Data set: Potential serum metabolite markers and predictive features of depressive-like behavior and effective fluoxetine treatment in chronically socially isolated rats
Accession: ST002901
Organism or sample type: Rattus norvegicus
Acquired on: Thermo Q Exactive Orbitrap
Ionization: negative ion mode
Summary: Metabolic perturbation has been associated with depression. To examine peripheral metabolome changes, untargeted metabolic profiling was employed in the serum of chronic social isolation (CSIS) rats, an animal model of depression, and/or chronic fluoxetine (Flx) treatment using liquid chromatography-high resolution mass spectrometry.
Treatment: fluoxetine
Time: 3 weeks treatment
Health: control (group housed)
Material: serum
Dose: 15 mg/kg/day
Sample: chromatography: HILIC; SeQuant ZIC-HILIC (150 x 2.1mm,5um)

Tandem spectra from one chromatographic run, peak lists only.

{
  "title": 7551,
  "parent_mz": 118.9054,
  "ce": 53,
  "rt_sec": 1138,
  "peaks": [[113.7042, 92], [103.6943, 100], [102.2994, 85], [91.2803, 81], [72.3014, 83], [58.9003, 76], [54.9601, 71], [54.1631, 66], [50.8447, 73]]
}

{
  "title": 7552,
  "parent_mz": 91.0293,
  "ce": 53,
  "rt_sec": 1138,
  "peaks": [[91.0299, 100], [66.0727, 29]]
}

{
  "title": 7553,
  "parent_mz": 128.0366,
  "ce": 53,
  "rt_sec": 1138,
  "peaks": [[128.0368, 100], [105.8586, 33], [88.0802, 34]]
}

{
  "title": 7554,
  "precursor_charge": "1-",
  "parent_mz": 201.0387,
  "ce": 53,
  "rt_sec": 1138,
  "peaks": [[153.6636, 13], [147.7026, 13], [124.6514, 14], [100.4102, 17], [96.0004, 13], [91.9754, 17], [89.0249, 100], [84.5510, 12], [60.2753, 11], [51.5287, 13]]
}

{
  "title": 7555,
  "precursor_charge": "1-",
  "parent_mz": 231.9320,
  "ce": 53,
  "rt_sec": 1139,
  "peaks": [[204.0893, 89], [188.9497, 100], [135.0126, 89], [65.0513, 87]]
}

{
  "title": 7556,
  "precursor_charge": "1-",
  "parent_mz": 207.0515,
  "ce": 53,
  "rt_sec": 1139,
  "peaks": [[158.9910, 100], [132.4213, 87], [119.6615, 78], [103.3133, 83], [71.7738, 89], [60.5531, 86], [53.6474, 64]]
}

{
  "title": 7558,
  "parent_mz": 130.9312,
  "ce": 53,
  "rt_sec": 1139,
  "peaks": [[122.8607, 100], [113.1108, 98], [65.9348, 84]]
}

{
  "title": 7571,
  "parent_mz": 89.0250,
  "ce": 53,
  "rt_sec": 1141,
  "peaks": [[89.0252, 100], [87.0093, 2], [71.0138, 2]]
}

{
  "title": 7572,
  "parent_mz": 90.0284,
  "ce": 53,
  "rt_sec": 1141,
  "peaks": [[90.0285, 100], [88.0923, 5], [72.0173, 6], [58.0414, 4], [51.0421, 4]]
}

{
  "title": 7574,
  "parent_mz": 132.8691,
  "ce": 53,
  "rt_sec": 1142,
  "peaks": [[132.8692, 100], [91.9733, 8], [82.2546, 6], [80.8607, 7], [73.9385, 6], [73.8210, 7], [64.6420, 6], [62.2037, 6]]
}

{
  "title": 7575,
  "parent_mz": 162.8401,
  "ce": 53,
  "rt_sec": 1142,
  "peaks": [[162.8407, 100], [109.4145, 21], [79.4812, 20], [66.6216, 19], [61.8885, 18], [59.0180, 19]]
}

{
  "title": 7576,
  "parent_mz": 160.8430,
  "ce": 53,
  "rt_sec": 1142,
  "peaks": [[160.8431, 100], [104.8880, 24], [73.0295, 43], [66.0497, 20]]
}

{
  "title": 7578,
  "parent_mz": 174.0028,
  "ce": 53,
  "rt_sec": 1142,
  "peaks": [[102.5687, 6], [93.6897, 5], [83.5330, 6], [61.9882, 100], [60.1460, 4], [57.4095, 4], [55.2861, 5]]
}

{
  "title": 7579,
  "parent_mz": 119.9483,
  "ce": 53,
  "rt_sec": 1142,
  "peaks": [[114.8062, 16], [114.1200, 18], [84.5763, 16], [65.2419, 17], [61.9883, 100]]
}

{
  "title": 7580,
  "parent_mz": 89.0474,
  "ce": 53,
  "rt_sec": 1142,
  "peaks": [[87.0093, 74], [71.0139, 100]]
}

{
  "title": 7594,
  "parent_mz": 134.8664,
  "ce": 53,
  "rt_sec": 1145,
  "peaks": [[134.8668, 100], [128.1088, 8], [89.0249, 12], [87.2231, 8], [82.1940, 7], [59.6798, 7], [57.1905, 6], [56.6987, 6]]
}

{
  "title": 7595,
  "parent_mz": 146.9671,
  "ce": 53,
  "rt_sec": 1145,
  "peaks": [[102.9499, 6], [89.0253, 9], [87.9259, 7], [61.9884, 100]]
}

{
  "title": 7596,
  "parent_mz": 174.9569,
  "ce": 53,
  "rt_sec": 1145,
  "peaks": [[146.9620, 51], [118.9679, 100], [90.9721, 66], [89.9884, 16]]
}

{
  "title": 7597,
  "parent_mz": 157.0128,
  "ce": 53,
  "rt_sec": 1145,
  "peaks": [[89.0251, 100], [76.4084, 18], [71.6931, 20], [61.5291, 21]]
}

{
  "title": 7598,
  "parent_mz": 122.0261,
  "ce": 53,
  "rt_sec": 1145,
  "peaks": [[122.0261, 81], [94.0308, 100], [71.0331, 40], [59.9787, 33], [51.0740, 32]]
}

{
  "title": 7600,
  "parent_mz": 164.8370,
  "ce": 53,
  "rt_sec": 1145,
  "peaks": [[108.5586, 88], [89.1830, 100], [65.5903, 80], [60.0887, 85]]
}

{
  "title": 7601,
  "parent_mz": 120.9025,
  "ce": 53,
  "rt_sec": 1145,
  "peaks": [[99.0732, 94], [78.7395, 100], [75.8614, 89], [74.4911, 94]]
}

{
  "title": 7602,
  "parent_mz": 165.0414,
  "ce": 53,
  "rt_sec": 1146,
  "peaks": [[112.6704, 93], [77.1509, 100], [74.6734, 96], [56.1683, 81]]
}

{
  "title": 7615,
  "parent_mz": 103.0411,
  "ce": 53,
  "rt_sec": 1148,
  "peaks": [[103.0413, 80], [73.0297, 60], [67.9363, 22], [59.0136, 100], [57.0344, 52]]
}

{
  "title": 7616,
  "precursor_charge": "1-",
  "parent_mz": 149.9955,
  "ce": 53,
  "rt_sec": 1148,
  "peaks": [[149.9956, 100], [111.0014, 70], [91.3127, 75], [90.7946, 72], [79.6283, 66], [75.5841, 64], [52.1710, 52]]
}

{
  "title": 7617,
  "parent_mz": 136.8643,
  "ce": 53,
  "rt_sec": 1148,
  "peaks": [[136.8642, 92], [93.0355, 100], [91.9743, 27], [86.9915, 27]]
}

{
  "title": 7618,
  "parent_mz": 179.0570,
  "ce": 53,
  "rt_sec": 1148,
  "peaks": [[156.6172, 90], [122.8961, 88], [113.6822, 100], [91.5913, 79], [90.4344, 77], [89.4315, 80], [82.1123, 86], [60.3605, 81], [59.6038, 74], [57.9755, 81], [56.1555, 70]]
}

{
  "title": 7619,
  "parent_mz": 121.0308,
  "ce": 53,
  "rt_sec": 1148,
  "peaks": [[121.0306, 100], [98.3210, 13], [92.1191, 16], [61.5615, 13]]
}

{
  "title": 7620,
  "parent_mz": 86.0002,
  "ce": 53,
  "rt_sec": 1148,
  "peaks": [[86.0002, 100], [70.5759, 39], [70.0160, 39], [67.2264, 40], [57.6436, 32], [51.2519, 28]]
}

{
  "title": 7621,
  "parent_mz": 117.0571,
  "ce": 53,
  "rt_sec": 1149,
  "peaks": [[117.0571, 60], [115.1456, 49], [99.9268, 100], [75.9259, 64], [73.0297, 94], [71.0503, 74]]
}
